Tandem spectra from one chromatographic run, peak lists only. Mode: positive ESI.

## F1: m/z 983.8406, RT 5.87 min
143.150 10000
957.514 6248
638.658 5999
661.789 5999
677.840 5875
438.268 5626
551.389 5502
928.845 5373
420.209 5249
531.669 5000
768.372 4876
171.052 4749
362.923 4749
824.797 4749
850.794 4749
857.549 4749
956.649 4749
963.659 4749
569.862 4625
687.729 4625
382.151 4374
541.121 4374
688.376 4374
907.718 4374
955.651 3874
966.731 3874

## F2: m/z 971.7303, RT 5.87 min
914.426 10000
480.242 9637
512.912 8544
957.480 8366
697.742 7998
834.454 7998
226.948 7635
230.115 7635
583.979 7635
889.270 7457
260.945 7273
501.440 7273
909.301 7273
417.017 7089
832.823 7089
912.502 7089
517.288 6726
830.998 6726
158.964 6548
288.154 6548
662.122 6548
671.421 6548
969.640 6548
750.392 6364
850.444 5817
909.549 5455

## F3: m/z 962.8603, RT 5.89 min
958.536 10000
959.537 7100
960.539 2345
313.213 411
957.526 303

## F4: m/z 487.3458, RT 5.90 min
443.733 10000
485.298 8698
485.787 8698
267.101 8297
375.264 7896
430.173 6899
480.250 6799
220.166 6698
472.257 6498
192.038 6398
478.248 6398
480.761 6398
139.079 5897
419.191 5897
256.124 5797
439.022 5797
382.680 5697
413.232 5697
376.260 5596
432.228 5496
369.694 5396
100.111 5100
156.102 5000
469.198 5000
359.255 4797
269.128 4697
382.116 4697
444.749 4697
366.685 4599
445.231 4599
448.297 4599
297.098 4499
431.166 4499
481.328 4499
485.267 4499

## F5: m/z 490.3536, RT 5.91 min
487.253 10000
487.752 8486
488.252 4053
249.094 1235
469.175 1148
386.699 1113
146.119 1061
358.151 1061
419.190 1061
328.122 1044
386.199 1026
444.728 1026
478.247 991
481.844 991
383.186 956
401.167 922
407.226 922
288.925 905
192.182 887
418.732 887
479.283 870
100.110 835
220.162 835
428.768 835
453.185 835
254.160 817
294.088 817
432.733 817
487.688 817
230.058 800
421.854 800
422.174 800
210.140 782
213.014 782
257.917 782
382.676 782

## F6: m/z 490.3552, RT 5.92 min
487.249 10000
487.752 9448
488.254 2542
488.746 1854
100.110 1344
443.731 1223
396.195 1196
478.245 1156
480.252 1075
121.099 1008
487.152 995
401.153 968
291.117 873
375.262 860
469.177 860
371.164 833
417.708 806
481.276 806
248.109 779
486.959 779
210.150 766
253.117 753
444.750 753
258.099 726
415.166 712
478.835 712
245.069 699
276.162 699
386.707 699
488.308 699
249.022 685
262.120 685
478.747 685
169.021 672
319.657 672
425.192 672

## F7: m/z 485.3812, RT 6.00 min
437.190 10000
443.740 9624
401.206 5659
303.131 5566
340.147 5283
404.199 5190
441.298 4905
463.734 4905
335.167 4812
128.109 4717
456.198 4717
347.133 4622
254.119 4529
383.677 4434
236.094 4341
429.189 4341
365.144 4246
156.097 4150
177.109 4150
401.162 4150
297.102 4058
455.183 4058
466.769 4058
482.793 4058
151.055 3962
375.270 3962
167.140 3867
284.914 3867
386.199 3867
451.156 3867
121.101 3774
291.236 3774
392.103 3774
444.231 3774
220.145 3679
330.148 3679

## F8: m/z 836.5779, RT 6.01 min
438.207 10000
226.953 8784
151.087 6709
337.155 6588
177.114 6462
697.802 6462
714.328 6462
701.344 6342
613.681 5975
638.876 5975
439.207 5854
415.820 5244
456.207 5123
626.235 5123
732.704 5123
212.130 5000
676.357 5000
723.774 5000
354.141 4879
576.771 4879
629.770 4879
704.959 4879
587.279 4636
592.780 4636
563.814 4513
788.878 4513
326.971 4392
593.376 4392
640.874 4392
751.769 4392
617.408 4269
618.319 4148

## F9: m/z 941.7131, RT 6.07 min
549.333 10000
241.160 9597
271.088 9597
641.752 9200
745.970 9200
809.279 9200
314.291 8797
615.349 8797
832.912 8797
538.866 8400
737.009 8400
925.565 8400
334.155 7798
583.006 7401
394.922 7196
820.463 7196
357.155 6998
442.897 6998
837.893 6998
937.548 6197
927.513 4798

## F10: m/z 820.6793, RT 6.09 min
180.049 10000
439.353 9376
382.180 7809
509.281 7376
376.237 7248
476.306 6752
802.514 6624
817.451 6248
100.111 6188
717.458 5748
312.257 5688
279.115 5312
358.218 5312
817.524 5188
332.243 4873
475.301 4561
156.101 4312
223.125 4188
235.215 3876
440.346 3876
441.353 3812
803.519 3812
789.734 3688
214.175 3624
351.253 3561
429.285 3561
718.457 3561
527.765 3500
439.224 3436
208.041 3376
382.891 3312
404.765 3312
683.481 3312
383.185 3250
816.516 3250
201.128 3186

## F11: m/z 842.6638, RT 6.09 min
770.506 10000
771.508 4665
838.430 3814
647.329 2999
646.315 2556
403.257 2111
773.518 2111
628.322 2073
395.218 1999
546.338 1851
807.474 1815
460.245 1777
574.320 1741
629.310 1741
332.960 1703
263.140 1666
294.960 1629
550.275 1629
509.274 1592
271.973 1556
430.795 1556
437.295 1556
503.284 1556
382.183 1518
459.268 1518
723.716 1518
243.944 1482
547.322 1482
548.498 1482
612.346 1482
107.971 1444
184.083 1444
386.141 1444
497.271 1444
715.325 1444
808.527 1444

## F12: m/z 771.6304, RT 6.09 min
771.638 10000
568.895 7145
135.008 7017
455.184 6883
170.115 6494
270.986 6367
226.952 6233
258.909 5844
327.230 5844
517.724 5844
223.149 5717
293.267 5586
498.894 5586
311.205 5456
542.336 5325
247.214 5197
722.822 5197
436.883 4936
471.337 4806
255.139 4678
539.240 4547
767.529 3247

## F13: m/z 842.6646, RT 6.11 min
770.501 10000
772.502 7768
838.418 4807
771.504 3961
574.324 3654
630.315 3076
646.319 3000
499.279 2770
612.338 2230
460.275 2039
422.869 2000
386.157 1962
388.197 1962
182.117 1924
101.120 1845
331.092 1845
647.317 1845
175.954 1807
476.279 1807
542.883 1807
531.261 1769
727.489 1769
613.323 1731
840.435 1731
301.153 1692
822.396 1692
481.208 1654
767.856 1654
459.255 1616
778.001 1616
838.468 1616
566.889 1577
706.359 1577
798.492 1577
839.382 1577
310.177 1538

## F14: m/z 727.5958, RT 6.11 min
301.171 10000
332.956 9630
258.144 8886
671.908 8703
407.219 8516
542.438 7963
135.001 7776
398.918 7594
611.760 7594
441.976 7406
561.963 7406
670.393 7406
232.073 7037
599.854 7037
98.923 6849
369.274 6849
723.492 6849
725.496 6479
627.323 5183

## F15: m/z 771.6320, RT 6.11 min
639.148 10000
320.152 9242
729.658 9052
273.178 8680
179.780 8301
438.936 8301
287.152 8111
302.145 8111
226.949 7921
283.117 7732
439.762 7732
311.925 7542
561.699 7542
303.929 7360
635.055 6791
318.964 6601
368.838 6601
503.931 6601
599.898 6601
756.786 6601
768.541 5281

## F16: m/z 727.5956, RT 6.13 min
143.081 10000
723.515 10000
724.519 9619
248.213 9432
605.742 9246
619.824 9246
722.518 9246
538.248 8678
156.992 8491
579.955 8491
158.965 8301
332.176 8301
499.809 8301
544.261 8301
640.865 8301
329.830 8110
674.842 7924
709.436 7924
724.477 7924
456.850 7733
439.008 7543
285.920 7356
605.815 7356
706.487 7356
56.022 7165
295.203 6788
535.869 6788
565.412 6602
629.357 6602

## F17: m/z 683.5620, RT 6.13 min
474.865 10000
481.213 9619
514.163 9432
415.930 9244
654.971 9057
357.836 8864
487.242 8301
597.942 8114
600.323 7920
399.081 7733
548.014 7545
637.816 7358
408.204 7170
319.100 6977
367.827 6790
158.960 6602
514.926 6602
597.331 5094

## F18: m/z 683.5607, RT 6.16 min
597.329 10000
570.881 6533
347.167 5406
545.042 5305
123.119 5000
236.974 5000
599.822 4898
518.844 4797
599.320 4797
680.471 4797
287.963 4693
534.769 4693
158.963 4490
169.086 4490
483.184 4490
679.539 4490
320.253 4388
627.462 4388
200.125 4183
221.183 4183
294.871 4183
135.002 4081
475.377 4081
587.363 4081
639.270 4081
538.835 3980
332.866 3878
503.816 3878
598.877 3878
680.405 3878
339.935 3777
660.825 3777
391.955 3673
232.089 3571
331.839 3571
402.196 3571

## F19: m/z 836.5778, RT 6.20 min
714.313 10000
438.195 4750
761.391 4249
762.389 4143
619.321 3588
715.300 3061
698.321 2824
618.312 2718
675.336 2637
363.165 2110
439.203 2031
763.393 2006
456.204 1847
836.585 1768
740.356 1688
496.196 1662
639.314 1662
815.535 1610
699.334 1557
716.305 1557
421.213 1425
522.280 1425
605.419 1425
477.879 1398
644.311 1398
796.897 1398
725.242 1372
618.566 1345
797.509 1345
815.450 1319
832.499 1319
167.022 1292
689.445 1292
264.899 1266
261.126 1213
734.413 1213

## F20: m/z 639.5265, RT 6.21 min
169.083 10000
554.306 9610
434.902 9420
371.170 9035
625.011 9035
637.374 9035
327.986 8460
342.213 8460
327.943 8265
240.910 7885
582.367 7885
594.982 7690
636.977 7690
127.033 7500
134.085 7305
294.943 7305
422.870 7115
574.853 7115
385.173 6920
514.276 6920
572.855 6920
364.932 6730

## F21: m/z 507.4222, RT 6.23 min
505.343 10000
225.115 9583
224.167 9030
142.060 8195
180.090 8054
260.934 7360
199.093 7084
259.166 7084
426.154 6943
258.043 6667
185.086 6390
484.256 6249
393.208 6114
97.061 5973
263.130 5973
288.924 5973
313.875 5973
343.916 5973
243.937 5832
462.939 5832
378.272 5696
436.976 5696
479.808 5556
164.106 5420
177.075 5420
258.855 5420
495.295 5420
155.063 5279
171.053 5279
217.115 5279
468.823 5279
226.955 5141
300.895 5141
505.313 5141
390.199 4862
432.247 4862

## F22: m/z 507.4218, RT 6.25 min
441.162 10000
505.316 9843
232.089 8387
454.756 8387
133.064 8065
476.789 7907
171.067 7585
422.237 7585
504.354 7585
95.086 7423
486.768 7262
155.064 6613
505.277 6613
341.029 6452
147.993 6290
435.240 6290
214.123 6129
193.111 5968
449.902 5968
504.214 5968
307.189 5806
199.096 5645
323.219 5645

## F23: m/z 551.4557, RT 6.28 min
287.146 10000
246.121 8958
156.075 7559
117.990 6511
243.130 6511
526.995 6396
519.997 5699
425.228 5581
202.089 5466
481.336 5466
527.995 5118
519.008 4885
226.951 4770
303.133 4770
401.957 4770
465.254 4652
549.314 4652
199.096 4303
266.924 4303
527.497 4303
188.065 4188
307.193 4188
466.235 3722

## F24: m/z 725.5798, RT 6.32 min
612.363 10000
226.950 3598
613.377 2316
614.361 2180
158.968 1662
618.884 1635
369.185 1471
369.099 1389
463.214 1307
132.984 1199
335.259 1199
589.202 1199
465.220 1172
314.274 1144
610.793 1144
265.162 1117
242.957 1090
454.841 1090
491.093 1090
654.860 1090
680.936 1090
598.358 1062
717.490 1062
381.014 1008
640.771 1008
658.955 981
678.959 981
709.045 981
575.026 953
592.777 953
722.389 708
722.490 708
515.299 681
723.492 654

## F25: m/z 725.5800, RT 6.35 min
612.362 10000
613.362 4359
612.424 1396
722.523 1396
238.109 1301
415.278 1223
107.967 1186
333.178 1109
456.154 1070
614.370 1032
348.088 994
612.688 994
708.437 975
288.138 956
603.341 956
504.254 937
685.180 937
693.470 937
220.096 918
266.034 879
579.812 860
708.596 860
273.903 841
599.345 841
299.114 803
653.898 803
299.007 784
335.125 765
488.263 765
243.938 746
343.168 746
543.878 746
613.417 746
624.133 746
645.267 746
722.482 746

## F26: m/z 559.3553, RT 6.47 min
288.914 10000
286.107 6988
389.275 6383
509.085 6383
481.683 6145
446.202 6024
452.233 5903
138.097 5782
243.243 5661
276.199 5661
249.094 5540
280.134 5540
311.302 5420
429.804 5420
165.090 5302
167.083 5302
188.070 5302
461.855 5302
165.049 5181
557.012 5181
166.084 5060
391.024 5060
392.958 5060
231.088 4940
270.978 4940
491.052 4940
336.935 4819
509.255 4819
135.044 4698
216.920 4698
290.936 4577
429.272 4577
555.308 4577
135.002 4456
248.090 4456
311.207 4456

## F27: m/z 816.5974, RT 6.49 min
694.343 10000
802.524 6727
734.230 4727
370.226 4545
438.196 4545
309.129 4455
460.245 4455
262.155 4364
708.885 4364
158.966 4182
342.823 4182
394.206 4182
483.314 4182
180.101 4091
616.415 4091
341.186 4000
694.470 4000
305.168 3818
458.270 3818
537.795 3818
337.180 3727
813.406 3727
222.153 3636
589.954 3636
602.348 3636
768.756 3636
180.049 3545
433.840 3545
803.528 3545
152.108 3455
281.134 3455
134.093 3364
359.193 3364
795.482 3364
814.235 3364
226.954 3273

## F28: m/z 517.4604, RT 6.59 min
385.165 10000
383.886 9219
515.316 9219
492.378 8749
247.944 7344
497.278 7344
503.241 7344
205.012 7186
261.940 7186
379.698 6874
124.080 6563
226.964 6563
498.490 6404
431.164 6251
492.713 6251
268.297 6093
423.858 6093
514.246 6093
257.123 5937
423.133 5937
283.214 5781
514.431 5470

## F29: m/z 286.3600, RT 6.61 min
284.336 10000
284.290 5590
269.299 5336
169.083 5253
220.946 5000
247.242 4574
264.967 4574
140.064 4491
163.146 4405
183.203 4235
178.079 4067
209.072 4067
147.975 3813
267.057 3728
114.094 3643
251.872 3472
201.191 3389
268.300 3389
193.154 3219
103.073 3134
142.121 3134
239.852 3134
243.021 3051
171.834 2965
196.002 2965

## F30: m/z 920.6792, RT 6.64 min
848.516 10000
849.522 7436
789.988 6788
610.283 6517
677.952 6239
330.254 5046
340.229 4865
724.347 4865
652.347 4679
497.695 4587
565.951 4587
829.824 4587
811.544 4498
575.274 4220
289.108 4131
851.679 4131
270.989 4038
807.773 3946
439.221 3853
678.968 3853
521.087 3764
537.239 3764
537.272 3764
555.264 3764
378.985 3672
388.186 3672
707.319 3672
702.883 3486
250.173 3303
495.208 3303
533.919 3303
768.219 3303
358.937 3212
430.297 3212
539.418 3212
662.071 3212

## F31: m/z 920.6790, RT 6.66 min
848.516 10000
849.514 8673
789.984 7596
707.324 3823
501.190 3430
652.325 3234
692.402 3184
724.339 3184
725.331 3087
844.262 2941
847.833 2646
453.960 2548
749.429 2548
752.427 2548
848.742 2500
790.991 2400
833.272 2400
155.075 2352
690.341 2352
311.939 2303
461.199 2303
691.348 2303
337.960 2255
696.331 2255
726.344 2255
887.522 2205
356.175 2157
502.188 2107
216.098 2059
175.033 2009
575.274 2009
584.325 2009
226.945 1911
678.975 1911
918.567 1911
441.860 1863

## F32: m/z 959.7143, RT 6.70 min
941.532 10000
872.514 8050
836.415 7317
873.489 5041
565.265 4959
835.424 4633
957.542 4552
771.741 4229
873.533 4147
897.553 4147
956.251 4147
228.158 4066
426.787 3984
460.315 3984
938.545 3984
835.899 3903
727.342 3821
428.940 3740
880.405 3740
217.079 3658
551.246 3658
405.114 3577
519.257 3577
284.911 3495
920.280 3495
456.863 3414
566.271 3414
801.062 3414
915.307 3414
312.090 3332
376.966 3332
819.424 3332
834.358 3332
410.866 3251
858.235 3251
939.582 3251

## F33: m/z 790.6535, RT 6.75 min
142.084 10000
366.184 9360
199.141 6970
253.133 6862
425.337 6704
479.265 4364
511.391 4256
229.154 3830
477.311 3724
368.176 3458
510.386 3246
658.853 3192
281.137 3138
309.137 2980
312.250 2980
449.324 2926
513.464 2872
370.196 2714
313.205 2660
314.167 2660
170.106 2606
352.160 2606
433.310 2606
558.376 2606
563.432 2554
294.758 2500
367.187 2500
724.724 2500
100.111 2448
116.067 2448
169.106 2340
217.120 2288
224.148 2288
226.945 2288
299.198 2234
369.909 2234

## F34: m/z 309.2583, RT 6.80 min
267.121 10000
307.191 9833
120.988 8335
149.024 8001
286.114 7500
109.100 7166
307.154 7166
107.966 6503
307.272 6503
158.959 6002
207.865 6002
177.159 5835
221.150 5334
307.228 5167

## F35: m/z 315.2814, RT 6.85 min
313.208 10000
285.892 9842
235.050 8437
147.111 8126
165.175 8126
223.175 8126
273.209 8126
273.941 8126
155.112 6563
230.952 6095
288.793 6095
240.986 5624

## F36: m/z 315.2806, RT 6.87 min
313.209 10000
311.243 7141
197.112 7014
173.106 6364
292.905 6104
260.162 5973
236.018 5841
173.135 5582
224.965 5582
277.218 5582
149.061 5455
248.934 5455
153.093 5323
225.165 5323
254.947 5195
294.269 5064
231.892 4932
235.129 4932
133.102 4805
239.229 4805
257.205 4545
259.200 4545

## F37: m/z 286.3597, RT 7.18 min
284.290 10000
284.330 6766
268.293 3760
144.104 3684
220.884 3609
227.147 3383
93.070 3082
139.110 3082
237.151 3082
251.248 2932
267.936 2932
220.932 2707

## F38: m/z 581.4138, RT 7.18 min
421.239 10000
553.282 7570
494.274 6322
507.283 4930
139.881 4515
495.269 4167
356.916 3544
529.218 3544
359.141 3196
363.244 3196
349.850 3126
133.084 3057
177.128 3057
452.799 3057
483.750 3057
435.270 2987
554.370 2987
157.126 2917
467.232 2917
176.987 2848
438.814 2848
554.276 2778
437.206 2709
434.282 2639
563.307 2639
179.175 2570
421.000 2570
496.037 2570
422.241 2500
493.259 2500
203.974 2430
479.575 2430
516.302 2430
509.280 2223
579.355 2223
479.236 1807

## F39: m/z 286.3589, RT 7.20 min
284.327 10000
284.292 6179
219.096 5042
119.999 4634
284.314 4471
191.004 4066
268.266 3984
73.891 3903
144.097 3903
252.015 3903
257.124 3903
269.110 3497
220.926 3416
239.203 3416
268.303 3334
135.001 3171
151.144 3008
224.209 2845

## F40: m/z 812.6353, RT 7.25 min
616.312 10000
501.252 9377
617.326 7740
502.255 5548
365.201 3908
425.865 3908
427.876 3829
479.259 3752
810.548 3752
349.234 3673
445.232 3673
676.001 3673
280.160 3594
767.853 3594
332.915 3517
354.283 3517
392.162 3517
446.220 3360
515.270 3360
230.984 3283
480.265 3283
616.357 3204
701.779 3204
737.767 3204
521.212 3125
695.242 3125
812.637 3125
131.168 3048
632.827 3048
689.446 3048
406.183 2892
740.878 2892
320.133 2813
519.265 2813
182.115 2735
430.902 2735

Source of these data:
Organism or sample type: Cyanobacteria
Acquired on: maXis
Preparation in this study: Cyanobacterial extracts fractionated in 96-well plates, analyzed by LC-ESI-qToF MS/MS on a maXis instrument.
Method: LC-ESI-qToF MS/MS, maXis
Data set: Cyanobacteria
Accession: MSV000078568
